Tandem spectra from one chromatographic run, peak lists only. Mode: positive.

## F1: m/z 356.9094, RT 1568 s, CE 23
183.032 35
255.764 37
276.343 43
287.007 100

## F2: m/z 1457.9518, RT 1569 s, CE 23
449.796 89
659.536 93
696.425 80
922.862 100
928.408 82
1451.914 88

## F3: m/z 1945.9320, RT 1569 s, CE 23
161.298 76
173.579 75
210.393 79
241.333 77
311.353 73
343.482 83
374.496 89
410.958 73
596.199 75
628.313 100
702.325 85
943.748 89
1152.592 79
1179.718 77
1746.028 94

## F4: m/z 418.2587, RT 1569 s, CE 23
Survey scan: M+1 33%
53.921 78
59.022 73
65.961 64
88.978 100

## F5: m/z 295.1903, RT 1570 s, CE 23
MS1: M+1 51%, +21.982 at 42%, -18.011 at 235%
52.528 94
55.047 100
61.690 84
80.245 83
80.693 81
140.802 87
142.584 97
184.120 92
285.964 87

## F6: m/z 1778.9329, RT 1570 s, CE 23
155.971 48
166.692 47
202.089 100
226.913 61
228.652 49
258.239 58
551.579 50
684.471 55
698.528 51
757.877 53
1476.089 62
1627.956 63

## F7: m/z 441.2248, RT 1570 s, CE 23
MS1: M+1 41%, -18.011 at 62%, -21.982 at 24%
60.004 4
71.892 5
214.000 5
322.951 5
441.225 100

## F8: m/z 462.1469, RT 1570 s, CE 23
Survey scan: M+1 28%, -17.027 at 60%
85.950 87
115.903 79
157.147 80
178.070 90
204.028 89
355.007 96
365.099 100
456.193 91

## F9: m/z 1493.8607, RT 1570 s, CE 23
221.759 84
229.255 79
278.094 100
350.746 97
354.086 81
545.333 80
556.897 80
579.122 92
861.416 95

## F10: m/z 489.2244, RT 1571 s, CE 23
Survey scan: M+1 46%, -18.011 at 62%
290.210 10
418.991 12
484.679 10
489.225 100

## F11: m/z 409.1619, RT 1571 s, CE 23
83.966 26
166.148 29
189.774 26
235.075 25
263.113 34
321.914 28
409.162 100

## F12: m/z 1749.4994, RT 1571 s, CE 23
168.847 82
310.856 73
331.227 75
460.628 79
584.403 80
606.608 89
772.775 72
1177.789 100
1235.922 79
1252.818 83

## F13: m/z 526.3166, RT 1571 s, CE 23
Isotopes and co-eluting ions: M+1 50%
57.069 100
88.046 82
91.024 94
102.126 89
151.882 87
154.822 86
223.203 78
397.219 85
474.545 85

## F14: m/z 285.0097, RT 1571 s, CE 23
71.984 96
82.074 100
195.251 93

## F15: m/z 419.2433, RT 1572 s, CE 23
73.460 93
80.793 88
113.730 93
139.137 92
236.030 100

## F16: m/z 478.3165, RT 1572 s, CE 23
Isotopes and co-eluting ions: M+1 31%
59.419 85
68.483 82
71.909 74
111.333 81
116.676 88
130.712 84
148.733 86
254.924 84
281.862 100

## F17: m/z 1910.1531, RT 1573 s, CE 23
154.727 82
243.418 79
288.245 85
325.544 83
510.345 78
574.606 91
580.024 88
637.326 87
670.401 88
728.512 88
828.354 86
1609.590 100

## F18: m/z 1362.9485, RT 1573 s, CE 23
157.328 89
161.502 86
187.062 100
223.090 89
453.029 98

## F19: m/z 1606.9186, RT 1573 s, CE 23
156.686 72
161.273 67
167.791 67
179.436 68
225.356 76
319.723 73
1448.822 100

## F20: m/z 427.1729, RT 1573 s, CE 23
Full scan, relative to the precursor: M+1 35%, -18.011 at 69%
74.526 23
133.827 19
135.517 20
151.444 18
163.532 22
188.315 23
192.267 24
273.561 20
427.173 100

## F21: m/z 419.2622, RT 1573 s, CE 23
54.686 86
57.557 83
75.833 86
77.934 95
91.753 100
98.158 95
190.245 95
266.461 95

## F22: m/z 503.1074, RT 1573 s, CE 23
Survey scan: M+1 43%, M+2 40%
68.058 26
126.003 26
135.882 26
149.045 35
167.056 39
281.052 32
293.056 24
299.062 100
344.977 24
415.037 94
418.118 23

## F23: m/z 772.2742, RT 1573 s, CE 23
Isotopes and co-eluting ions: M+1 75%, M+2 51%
80.948 98
108.877 93
205.762 89
239.095 85
276.321 98
369.122 100
398.386 85

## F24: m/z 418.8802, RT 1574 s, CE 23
54.026 86
61.902 90
123.130 96
206.261 79
221.983 86
224.984 100
276.326 88
313.371 88
350.841 88
402.184 81

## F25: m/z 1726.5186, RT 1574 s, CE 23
152.382 80
155.070 100
155.982 93
277.615 76
306.624 87
562.623 83
685.500 100
809.781 92
1020.501 87
1689.999 97

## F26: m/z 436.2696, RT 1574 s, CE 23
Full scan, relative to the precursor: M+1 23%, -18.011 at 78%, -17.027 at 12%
75.040 92
111.124 100
163.163 91
407.213 100

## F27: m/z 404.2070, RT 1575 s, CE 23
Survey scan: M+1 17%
60.566 95
71.867 91
71.966 92
73.151 100
92.776 92
102.839 88
145.803 91
160.905 80
163.369 92
166.374 85
181.089 79
191.741 86

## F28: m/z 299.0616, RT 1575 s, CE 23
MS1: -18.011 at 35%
123.964 46
195.906 43
225.127 67
275.059 42
299.062 100

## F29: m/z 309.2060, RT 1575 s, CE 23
55.014 78
55.052 73
62.911 68
85.057 100
145.100 65
192.974 80
292.007 72

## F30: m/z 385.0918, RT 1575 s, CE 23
96.089 18
137.161 15
194.158 18
220.089 15
385.092 100

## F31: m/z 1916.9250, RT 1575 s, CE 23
152.474 91
153.506 98
280.194 83
328.133 92
341.129 87
724.334 100

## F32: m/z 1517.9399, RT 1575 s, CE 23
157.247 79
174.148 80
251.487 78
261.009 76
275.015 80
313.417 87
366.655 88
952.091 100
1133.832 91

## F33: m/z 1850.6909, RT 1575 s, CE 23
203.935 83
302.726 75
686.266 82
809.678 86
941.496 100
1033.919 90
1474.558 85
1552.111 80

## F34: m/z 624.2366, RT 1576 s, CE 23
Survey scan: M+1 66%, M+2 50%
102.108 44
119.144 58
158.963 48
182.856 48
221.085 65
239.095 100
315.972 47
329.713 51

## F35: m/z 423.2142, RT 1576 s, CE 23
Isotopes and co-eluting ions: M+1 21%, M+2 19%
143.094 7
163.145 7
327.902 7
423.215 100

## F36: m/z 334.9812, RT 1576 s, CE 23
80.997 84
86.981 77
88.966 90
205.023 91
205.174 100
330.037 83
331.108 85

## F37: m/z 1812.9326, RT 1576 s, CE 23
212.877 82
237.637 84
237.827 88
508.132 87
818.245 89
1105.176 95
1119.359 100
1414.948 89
1465.085 95

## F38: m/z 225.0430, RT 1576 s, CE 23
50.005 34
52.947 33
225.043 100

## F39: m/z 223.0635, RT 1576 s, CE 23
207.033 19
211.187 17
223.064 100

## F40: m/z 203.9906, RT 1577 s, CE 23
88.978 18
104.061 15
203.991 100

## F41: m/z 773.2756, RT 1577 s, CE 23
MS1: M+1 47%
92.529 89
124.535 84
178.540 92
186.971 93
233.782 100

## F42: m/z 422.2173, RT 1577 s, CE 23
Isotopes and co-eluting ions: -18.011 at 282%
57.994 90
88.978 98
136.116 76
216.233 72
228.253 83
315.726 90
341.413 81
395.938 100
398.835 75

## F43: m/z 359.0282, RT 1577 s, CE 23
52.236 81
61.333 100
64.315 90
82.249 98
90.656 81
105.249 94
106.554 83
115.587 84
128.548 91
164.788 79
183.247 78
212.072 85

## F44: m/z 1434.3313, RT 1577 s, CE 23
171.902 92
235.643 92
236.319 94
287.125 88
287.147 100

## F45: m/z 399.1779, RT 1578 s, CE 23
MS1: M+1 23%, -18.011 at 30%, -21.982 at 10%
212.859 2
243.771 2
293.076 2
399.178 100

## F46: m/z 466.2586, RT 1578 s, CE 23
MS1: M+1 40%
51.901 72
76.920 79
88.978 82
128.072 90
156.927 84
281.242 100
386.906 75

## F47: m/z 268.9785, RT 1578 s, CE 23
77.905 77
164.160 84
193.075 82
209.921 100
214.056 91
229.182 78

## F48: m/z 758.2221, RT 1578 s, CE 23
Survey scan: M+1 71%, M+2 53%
145.133 5
149.046 6
167.056 11
169.019 5
221.085 10
225.043 7
239.095 26
281.051 29
295.103 7
299.062 100
341.018 6
355.070 46
359.028 36
415.037 37
429.088 63
503.108 58
741.904 5
758.221 10

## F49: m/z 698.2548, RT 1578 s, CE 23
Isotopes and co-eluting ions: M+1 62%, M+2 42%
133.117 45
145.117 40
162.008 40
239.093 51
246.728 42
250.009 40
260.936 40
295.103 76
340.985 46
369.122 100
407.934 46

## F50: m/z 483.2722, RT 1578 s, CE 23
102.135 92
280.106 81
342.413 100
423.151 88

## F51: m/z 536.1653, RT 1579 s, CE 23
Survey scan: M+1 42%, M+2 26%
76.092 26
93.884 25
119.869 24
216.271 27
249.925 26
281.052 44
299.062 100
340.819 28
347.223 25
415.036 27
503.109 32

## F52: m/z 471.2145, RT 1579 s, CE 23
61.928 26
67.981 28
91.072 24
210.151 23
433.200 24
471.214 100

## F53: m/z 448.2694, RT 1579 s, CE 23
51.415 87
74.420 99
90.176 99
93.391 100
114.248 85
126.492 92
141.737 100
143.501 93
187.170 99
273.988 96
432.621 90

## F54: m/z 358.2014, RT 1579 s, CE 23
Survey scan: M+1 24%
54.055 99
78.043 100

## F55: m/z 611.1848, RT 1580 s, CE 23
82.977 29
95.027 34
197.824 37
315.029 30
316.803 40
356.071 48
357.068 85
358.069 100
537.787 36

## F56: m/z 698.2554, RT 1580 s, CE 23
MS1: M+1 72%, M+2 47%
84.587 77
127.933 75
135.800 82
142.124 100
184.692 79
229.564 97
233.508 87
454.894 84

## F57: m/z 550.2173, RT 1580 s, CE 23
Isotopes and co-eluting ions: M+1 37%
67.936 92
128.156 85
165.802 85
460.202 93
524.884 100
525.117 100

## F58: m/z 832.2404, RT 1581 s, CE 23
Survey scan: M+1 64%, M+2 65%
136.016 7
169.947 6
195.981 6
221.085 12
239.095 14
265.788 6
281.051 11
295.103 7
299.062 18
355.070 100
415.037 14
429.089 12
503.110 9

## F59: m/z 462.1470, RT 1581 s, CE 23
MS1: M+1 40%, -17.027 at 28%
76.948 100
291.273 94
306.673 93
334.076 91
350.753 93
402.430 96

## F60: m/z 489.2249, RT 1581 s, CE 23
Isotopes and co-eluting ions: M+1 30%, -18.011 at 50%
68.030 5
265.862 5
334.285 5
400.984 6
489.224 100

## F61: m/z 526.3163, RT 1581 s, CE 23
65.998 80
482.393 90
493.698 100
507.377 82

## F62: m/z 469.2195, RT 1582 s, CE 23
100.046 17
144.117 16
153.904 18
191.778 19
345.754 18
469.220 100

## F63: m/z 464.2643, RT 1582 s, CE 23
73.324 83
76.455 85
94.274 85
102.259 80
179.097 100

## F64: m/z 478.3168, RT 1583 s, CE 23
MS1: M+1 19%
120.088 87
279.076 100
308.777 87
376.942 80
390.987 74
469.731 81

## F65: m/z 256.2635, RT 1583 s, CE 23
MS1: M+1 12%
256.184 1
256.263 100

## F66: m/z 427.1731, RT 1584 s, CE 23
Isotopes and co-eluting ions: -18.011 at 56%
50.046 11
63.974 9
119.923 12
322.687 10
386.213 11
386.972 12
427.172 100

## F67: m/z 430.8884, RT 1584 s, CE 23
94.039 27
115.147 32
123.001 29
233.056 31
361.026 100

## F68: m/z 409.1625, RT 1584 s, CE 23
59.041 16
64.061 15
190.105 16
195.986 18
222.208 15
286.734 14
314.352 17
318.791 25
401.960 18
409.163 100

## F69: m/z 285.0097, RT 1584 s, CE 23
71.923 90
183.103 96
191.136 100
260.088 99

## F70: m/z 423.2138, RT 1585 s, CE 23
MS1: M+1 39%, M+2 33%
50.146 61
54.915 67
60.336 56
64.358 53
65.855 57
69.398 64
77.144 63
107.600 71
109.647 61
123.545 62
127.255 56
143.690 57
154.581 60
202.066 100

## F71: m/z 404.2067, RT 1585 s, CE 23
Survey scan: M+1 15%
53.038 80
63.026 85
136.035 100
187.925 87
268.970 90
354.937 88
355.294 86

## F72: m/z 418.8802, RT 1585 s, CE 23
60.707 86
66.681 83
85.520 87
85.856 81
91.845 90
100.226 86
100.718 83
149.050 100
157.172 92

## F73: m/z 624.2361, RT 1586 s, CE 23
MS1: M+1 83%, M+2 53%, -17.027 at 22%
109.872 75
131.088 100
222.110 88
239.094 83
274.345 84
295.103 96
311.796 82
319.089 77
354.968 76

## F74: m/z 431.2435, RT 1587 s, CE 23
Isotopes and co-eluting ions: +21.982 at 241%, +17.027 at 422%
59.941 75
84.065 62
104.984 63
202.066 91
233.054 71
347.351 71
361.026 100

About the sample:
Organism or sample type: Homo sapiens
MS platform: Thermo Orbitrap Exploris 240
Sample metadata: time: 72 hours post infection; treatment: HCMV infection (TB40/E-GFP); material: cultured fibroblast cells; strain: HFF-hTERT fibroblasts; chromatography: Reversed phase; Phenomenex Kinetex C18 (100 x 2.1mm,2.6um)
Dataset: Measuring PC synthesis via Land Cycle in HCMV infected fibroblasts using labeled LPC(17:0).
